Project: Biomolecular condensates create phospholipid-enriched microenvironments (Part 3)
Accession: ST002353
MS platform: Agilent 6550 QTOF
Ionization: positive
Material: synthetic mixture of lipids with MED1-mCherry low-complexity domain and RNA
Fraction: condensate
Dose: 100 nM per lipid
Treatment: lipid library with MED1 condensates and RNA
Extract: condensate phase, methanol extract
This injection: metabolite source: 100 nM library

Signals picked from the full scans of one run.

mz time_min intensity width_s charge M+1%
205.046 18.14 2.4e3 25 - -
313.984 18.14 2.0e3 11 - -
308.301 18.14 2.0e3 32 - -
479.024 18.16 6.5e3 69 - -
455.063 18.16 4.7e3 61 - -
189.000 18.16 3.1e3 62 - -
365.261 18.16 2.6e3 7 - -
370.170 18.16 2.5e3 9 - -
182.969 18.16 2.4e3 22 - -
401.207 18.16 2.1e3 5 - -
313.236 18.17 1.4e4 145 - -
240.919 18.17 8.2e3 54 - -
229.143 18.17 3.4e3 48 - -
257.115 18.17 3.1e3 86 - -
322.294 18.17 2.8e3 18 - -
308.991 18.17 2.5e3 27 - -
425.289 18.19 1.6e4 101 - -
717.080 18.19 1.4e4 104 - -
352.081 18.19 1.1e4 116 - -
140.068 18.19 7.1e3 69 - -
259.017 18.19 6.3e3 66 - -
122.072 18.19 6.1e3 35 - -
304.965 18.19 4.9e3 38 - -
339.155 18.19 3.9e3 81 - -
313.274 18.19 3.4e3 23 - -
567.015 18.19 2.2e3 25 - -
353.170 18.19 2.1e3 23 - -
395.042 18.21 1.6e4 73 - -
429.186 18.21 7.3e3 81 - -
300.885 18.21 5.4e3 90 - -
367.258 18.21 3.4e3 10 - -
201.115 18.21 2.1e3 8 - -
411.360 18.21 1.9e3 6 - -
403.008 18.22 2.0e4 66 - -
232.952 18.22 6.7e3 83 - -
144.985 18.22 5.5e3 59 - -
382.169 18.22 3.9e3 83 - -
241.144 18.22 2.4e3 25 - -
371.194 18.22 2.3e3 9 - -
301.249 18.22 2.2e3 6 - -
